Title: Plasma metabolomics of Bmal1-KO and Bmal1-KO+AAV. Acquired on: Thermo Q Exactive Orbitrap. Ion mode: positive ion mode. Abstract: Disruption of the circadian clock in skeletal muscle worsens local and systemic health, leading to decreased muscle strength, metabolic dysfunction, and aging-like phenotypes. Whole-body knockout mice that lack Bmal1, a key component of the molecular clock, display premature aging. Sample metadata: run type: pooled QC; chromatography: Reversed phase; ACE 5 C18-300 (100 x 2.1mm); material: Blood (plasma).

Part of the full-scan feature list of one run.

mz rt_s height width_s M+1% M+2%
171.103 383 1.9e6 3 - -
130.966 383 7.0e5 270 - -
125.097 383 5.0e5 3 - -
149.059 383 2.4e5 3 - -
156.042 385 4.2e5 10 - -
82.538 386 5.7e5 87 - -
102.034 386 5.4e5 2 - -
208.100 392 4.7e5 2 8 -
230.081 392 4.5e5 2 10 4
105.037 394 2.5e5 6 5 -
189.055 395 2.6e6 3 6 4
149.063 395 8.0e5 2 7 5
171.993 397 5.9e5 60 - -
194.117 399 6.8e5 13 - -
140.107 399 3.6e5 6 9 -
217.105 404 8.3e5 3 9 1
195.122 404 6.1e5 3 8 -
240.180 404 2.6e5 2 10 -
230.081 407 2.9e5 2 11 4
137.009 408 5.0e5 3 5 10
115.075 411 3.3e5 4 7 -
98.512 413 5.3e5 163 - -
157.083 417 6.8e5 3 6 -
135.101 417 5.5e5 3 7 -
136.025 423 3.6e5 4 - -
221.964 423 3.1e5 4 - -
249.958 423 6.7e5 5 8 5
133.522 423 2.5e5 3 - -
105.037 423 4.0e7 3 5 5
87.027 423 1.7e6 3 4 4
124.517 423 9.4e5 4 - -
173.024 423 8.8e5 2 5 4
234.994 423 7.2e5 3 7 5
353.988 423 5.1e5 3 16 8
133.032 423 4.7e5 3 7 5
106.036 423 3.6e5 3 - -
216.985 423 6.6e5 3 7 5
73.029 423 2.9e5 3 3 -
116.528 424 2.7e5 4 - -
156.042 425 6.5e5 31 6 7
122.547 428 2.7e5 1 - -
148.977 429 3.9e5 99 - -
178.122 430 2.8e5 6 13 -
122.547 431 2.4e5 1 - -
176.971 432 2.9e5 45 4 -
239.148 433 4.1e5 3 12 2
261.130 434 3.2e5 3 12 -
122.547 440 3.3e5 1 - -
94.045 443 8.0e5 1 - -
122.547 443 4.4e5 1 - -
105.037 447 1.8e6 3 5 5
314.089 447 1.1e6 2 13 3
319.045 447 1.1e6 2 12 4
300.201 451 3.9e5 2 12 -
283.174 451 2.5e5 2 13 -
192.138 452 3.3e5 3 13 -
314.089 452 3.6e6 3 12 3
319.045 452 3.4e6 2 12 4
279.052 452 4.5e5 3 11 4
177.014 452 3.8e5 3 13 -
105.037 452 3.7e6 3 5 5
188.522 452 3.4e5 3 15 -
273.039 452 3.3e5 2 11 -
205.032 455 9.0e5 2 6 10
99.531 463 1.0e6 45 - -
344.227 464 4.6e5 3 16 2
156.042 468 5.8e5 12 6 8
199.988 468 5.6e5 8 - -
79.018 468 2.5e5 59 - -
90.526 468 1.1e6 91 - -
83.061 468 7.5e5 22 - -
171.992 468 7.8e5 11 - -
99.512 468 2.9e5 49 - -
158.961 469 1.6e6 64 - -
151.035 469 2.8e5 5 - -
158.002 469 5.4e5 6 - -
125.986 469 4.5e5 8 - -
81.521 469 2.7e5 2 - -
117.066 469 2.5e5 2 - -
172.072 469 2.4e5 2 - -
118.086 469 4.2e6 5 7 -
146.091 469 6.4e5 2 - -
252.079 469 5.3e5 3 - -
167.012 469 4.1e5 5 - -
234.131 469 2.6e5 2 - -
208.115 469 4.3e8 2 15 1
191.089 469 1.8e8 2 13 1
230.097 469 1.4e7 3 12 -
207.109 469 6.6e6 2 - -
415.223 469 5.4e6 2 31 6
162.110 469 4.5e6 2 11 -
147.066 469 3.7e6 2 6 -
190.083 469 3.1e6 2 - -
132.077 469 2.3e6 3 8 -
119.071 469 2.0e6 2 9 -
147.099 469 1.6e6 2 11 4
134.093 469 1.3e6 2 5 -
90.526 469 1.0e6 2 - -
412.205 469 5.4e5 2 33 -
75.030 469 5.3e5 2 - -
